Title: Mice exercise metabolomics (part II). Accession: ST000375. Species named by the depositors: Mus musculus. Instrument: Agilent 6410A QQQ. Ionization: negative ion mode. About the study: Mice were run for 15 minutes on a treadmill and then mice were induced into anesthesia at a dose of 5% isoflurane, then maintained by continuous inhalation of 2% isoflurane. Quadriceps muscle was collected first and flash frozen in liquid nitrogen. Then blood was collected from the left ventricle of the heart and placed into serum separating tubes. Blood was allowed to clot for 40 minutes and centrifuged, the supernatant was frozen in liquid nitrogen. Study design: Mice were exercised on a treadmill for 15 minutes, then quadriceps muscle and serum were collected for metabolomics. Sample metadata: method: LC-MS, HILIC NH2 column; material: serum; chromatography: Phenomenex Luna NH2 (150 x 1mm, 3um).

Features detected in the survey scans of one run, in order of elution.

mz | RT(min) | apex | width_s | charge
196.910 | 30.21 | 9.3e2 | 11 | -
115.083 | 30.23 | 1.5e3 | 12 | -
209.943 | 30.23 | 1.3e3 | 15 | -
177.048 | 30.23 | 1.1e3 | 15 | -
230.991 | 30.23 | 1.0e3 | 89 | -
274.881 | 30.23 | 7.6e2 | 10 | -
352.863 | 30.23 | 7.1e2 | 13 | -
494.971 | 30.24 | 7.2e2 | 66 | -
171.144 | 30.26 | 2.1e3 | 15 | -
265.150 | 30.26 | 2.1e3 | 9 | -
256.240 | 30.26 | 1.4e3 | 25 | -
190.021 | 30.26 | 7.2e2 | 15 | -
255.822 | 30.26 | 6.7e2 | 8 | -
327.024 | 30.26 | 6.7e2 | 17 | -
134.897 | 30.29 | 2.1e3 | 37 | -
171.141 | 30.29 | 1.7e3 | 22 | -
284.267 | 30.29 | 6.7e2 | 9 | -
233.045 | 30.31 | 7.5e2 | 14 | -
248.046 | 30.33 | 1.3e3 | 20 | -
180.992 | 30.33 | 8.9e2 | 8 | -
233.926 | 30.34 | 2.1e3 | 16 | -
330.926 | 30.34 | 1.7e3 | 19 | -
256.237 | 30.34 | 1.1e3 | 10 | -
253.018 | 30.34 | 8.1e2 | 40 | -
234.930 | 30.36 | 2.1e3 | 13 | -
326.031 | 30.36 | 6.8e2 | 22 | -
339.037 | 30.38 | 1.1e3 | 87 | -
274.886 | 30.38 | 7.3e2 | 38 | -
313.913 | 30.38 | 6.6e2 | 14 | -
143.111 | 30.39 | 1.9e3 | 84 | -
330.978 | 30.39 | 1.1e3 | 29 | -
130.997 | 30.41 | 9.2e2 | 6 | -
345.090 | 30.41 | 8.9e2 | 23 | -
160.844 | 30.41 | 8.6e2 | 42 | -
706.003 | 30.41 | 6.9e2 | 11 | -
136.897 | 30.43 | 6.7e2 | 9 | -
199.176 | 30.44 | 1.1e3 | 5 | -
356.996 | 30.44 | 7.6e2 | 55 | -
334.150 | 30.44 | 7.6e2 | 27 | -
289.912 | 30.44 | 7.4e2 | 13 | -
271.160 | 30.44 | 7.4e2 | 22 | -
366.891 | 30.46 | 8.4e2 | 12 | -
115.080 | 30.48 | 2.0e3 | 146 | -
259.925 | 30.48 | 9.5e2 | 52 | -
241.220 | 30.48 | 7.5e2 | 30 | -
855.980 | 30.48 | 6.9e2 | 47 | -
341.036 | 30.49 | 7.7e2 | 8 | -
284.268 | 30.51 | 7.7e2 | 21 | -
195.816 | 30.53 | 1.6e3 | 19 | -
177.045 | 30.53 | 1.3e3 | 24 | -
644.961 | 30.53 | 8.6e2 | 92 | -
248.048 | 30.54 | 1.5e3 | 23 | -
310.905 | 30.54 | 8.9e2 | 27 | -
292.893 | 30.56 | 1.2e3 | 8 | -
198.957 | 30.58 | 6.9e2 | 34 | -
263.059 | 30.61 | 1.2e3 | 21 | -
173.959 | 30.61 | 8.9e2 | 8 | -
143.108 | 30.63 | 1.6e3 | 12 | -
136.939 | 30.63 | 1.4e3 | 152 | -
209.067 | 30.63 | 1.1e3 | 9 | -
59.017 | 30.63 | 1.0e3 | 23 | -
121.031 | 30.63 | 9.5e2 | 9 | -
345.096 | 30.63 | 8.5e2 | 23 | -
195.037 | 30.63 | 8.5e2 | 42 | -
289.911 | 30.63 | 7.8e2 | 35 | -
329.093 | 30.63 | 7.7e2 | 11 | -
880.025 | 30.63 | 7.1e2 | 47 | -
233.928 | 30.64 | 2.0e3 | 15 | -
160.849 | 30.64 | 9.7e2 | 12 | -
121.035 | 30.64 | 9.1e2 | 8 | -
435.083 | 30.64 | 7.4e2 | 12 | -
325.026 | 30.66 | 1.4e3 | 9 | -
316.071 | 30.66 | 7.1e2 | 14 | -
190.020 | 30.66 | 7.0e2 | 9 | -
234.006 | 30.68 | 7.9e2 | 22 | -
180.993 | 30.69 | 1.1e3 | 9 | -
196.909 | 30.73 | 1.1e3 | 24 | -
329.098 | 30.73 | 8.6e2 | 9 | -
335.904 | 30.73 | 8.2e2 | 39 | -
176.902 | 30.73 | 6.7e2 | 15 | -
227.208 | 30.74 | 1.2e3 | 8 | -
292.898 | 30.74 | 1.0e3 | 15 | -
275.109 | 30.74 | 7.4e2 | 19 | -
209.939 | 30.76 | 1.5e3 | 37 | -
136.942 | 30.76 | 1.2e3 | 8 | -
225.082 | 30.76 | 7.4e2 | 9 | -
265.150 | 30.78 | 1.7e3 | 49 | -
174.960 | 30.78 | 9.5e2 | 15 | -
694.958 | 30.79 | 1.0e3 | 230 | -
335.910 | 30.79 | 7.9e2 | 7 | -
146.031 | 30.79 | 6.9e2 | 16 | -
331.923 | 30.79 | 6.8e2 | 41 | -
292.892 | 30.81 | 9.6e2 | 15 | -
327.024 | 30.81 | 7.3e2 | 18 | -
253.018 | 30.83 | 7.9e2 | 14 | -
199.173 | 30.84 | 1.1e3 | 37 | -
313.914 | 30.86 | 8.6e2 | 35 | -
544.968 | 30.86 | 6.8e2 | 13 | -
162.841 | 30.88 | 7.6e2 | 9 | -
234.926 | 30.89 | 1.9e3 | 48 | -
330.975 | 30.89 | 1.0e3 | 33 | -
271.157 | 30.89 | 8.9e2 | 8 | -
345.089 | 30.89 | 8.5e2 | 20 | -
334.147 | 30.89 | 7.1e2 | 10 | -
329.925 | 30.89 | 7.0e2 | 24 | -
196.907 | 30.91 | 1.0e3 | 28 | -
130.998 | 30.91 | 8.4e2 | 31 | -
271.087 | 30.91 | 8.1e2 | 7 | -
327.019 | 30.91 | 7.3e2 | 6 | -
325.021 | 30.93 | 1.4e3 | 14 | -
329.093 | 30.93 | 7.7e2 | 14 | -
350.865 | 30.94 | 8.5e2 | 16 | -
314.909 | 30.96 | 1.4e3 | 38 | -
311.913 | 30.96 | 7.6e2 | 34 | -
263.057 | 30.98 | 1.0e3 | 20 | -
276.936 | 30.98 | 8.8e2 | 44 | -
330.982 | 30.98 | 7.8e2 | 7 | -
284.273 | 30.98 | 7.7e2 | 15 | -
180.993 | 30.98 | 7.4e2 | 18 | -
293.177 | 30.98 | 6.6e2 | 14 | -
211.066 | 30.98 | 6.6e2 | 28 | -
174.958 | 30.99 | 1.0e3 | 9 | -
241.219 | 31.01 | 8.6e2 | 14 | -
177.046 | 31.03 | 1.3e3 | 11 | -
248.046 | 31.04 | 1.3e3 | 20 | -
121.032 | 31.04 | 9.7e2 | 60 | -
280.985 | 31.08 | 9.3e2 | 31 | -
130.996 | 31.08 | 8.1e2 | 10 | -
136.896 | 31.09 | 7.9e2 | 17 | -
287.914 | 31.11 | 1.6e3 | 79 | -
271.089 | 31.11 | 7.6e2 | 16 | -
233.927 | 31.13 | 2.1e3 | 122 | -
230.991 | 31.13 | 8.9e2 | 7 | -
968.002 | 31.13 | 8.1e2 | 107 | -
171.143 | 31.14 | 1.9e3 | 9 | -
208.076 | 31.14 | 1.5e3 | 6 | -
325.025 | 31.14 | 1.4e3 | 14 | -
227.203 | 31.14 | 1.3e3 | 34 | -
364.891 | 31.14 | 1.1e3 | 39 | -
284.271 | 31.14 | 8.4e2 | 38 | -
276.053 | 31.14 | 7.0e2 | 28 | -
241.223 | 31.16 | 9.2e2 | 28 | -
262.069 | 31.16 | 8.5e2 | 15 | -
330.081 | 31.16 | 7.1e2 | 12 | -
352.859 | 31.16 | 7.1e2 | 13 | -
330.921 | 31.18 | 1.8e3 | 17 | -
195.816 | 31.18 | 1.6e3 | 9 | -
253.022 | 31.18 | 7.4e2 | 18 | -
211.934 | 31.19 | 7.9e2 | 39 | -
209.068 | 31.23 | 1.1e3 | 18 | -
271.159 | 31.23 | 8.6e2 | 20 | -
162.841 | 31.23 | 7.5e2 | 56 | -
331.101 | 31.23 | 6.7e2 | 8 | -
177.041 | 31.24 | 1.3e3 | 5 | -
314.906 | 31.28 | 1.2e3 | 10 | -
174.961 | 31.29 | 9.1e2 | 25 | -
180.996 | 31.31 | 8.2e2 | 15 | -
196.908 | 31.31 | 7.4e2 | 9 | -
233.048 | 31.31 | 7.2e2 | 9 | -
332.916 | 31.33 | 8.8e2 | 6 | -
198.959 | 31.33 | 7.4e2 | 9 | -
330.087 | 31.33 | 6.8e2 | 5 | -
325.023 | 31.34 | 1.5e3 | 16 | -
248.049 | 31.36 | 1.1e3 | 10 | -
280.989 | 31.36 | 8.4e2 | 24 | -
130.994 | 31.39 | 8.3e2 | 33 | -
332.922 | 31.39 | 7.6e2 | 12 | -
694.959 | 31.41 | 9.8e2 | 84 | -
313.911 | 31.41 | 7.5e2 | 50 | -
234.925 | 31.43 | 1.9e3 | 81 | -
263.057 | 31.43 | 1.3e3 | 28 | -
327.026 | 31.43 | 7.3e2 | 10 | -
190.017 | 31.44 | 7.4e2 | 15 | -
380.980 | 31.44 | 7.0e2 | 24 | -
347.091 | 31.44 | 6.7e2 | 6 | -
330.921 | 31.46 | 1.9e3 | 56 | -
196.906 | 31.46 | 1.0e3 | 45 | -
326.030 | 31.46 | 7.5e2 | 9 | -
211.066 | 31.46 | 7.4e2 | 20 | -
211.933 | 31.46 | 7.3e2 | 20 | -
329.096 | 31.48 | 9.3e2 | 24 | -
389.017 | 31.48 | 6.6e2 | 7 | -
171.141 | 31.49 | 2.0e3 | 81 | -
209.069 | 31.49 | 1.0e3 | 36 | -
129.092 | 31.49 | 8.9e2 | 9 | -
195.034 | 31.49 | 7.6e2 | 20 | -
365.032 | 31.49 | 6.6e2 | 33 | -
336.900 | 31.51 | 2.0e3 | 24 | -
214.917 | 31.51 | 1.0e3 | 92 | -
257.928 | 31.51 | 9.7e2 | 54 | -
272.886 | 31.54 | 1.8e3 | 55 | -
327.019 | 31.56 | 7.2e2 | 12 | -
388.823 | 31.56 | 6.6e2 | 32 | -
143.110 | 31.58 | 2.0e3 | 118 | -
396.866 | 31.58 | 9.1e2 | 62 | -
345.090 | 31.58 | 8.4e2 | 24 | -
352.861 | 31.58 | 6.9e2 | 19 | -
115.079 | 31.59 | 2.0e3 | 48 | -
275.109 | 31.59 | 7.4e2 | 43 | -
289.912 | 31.59 | 7.1e2 | 28 | -
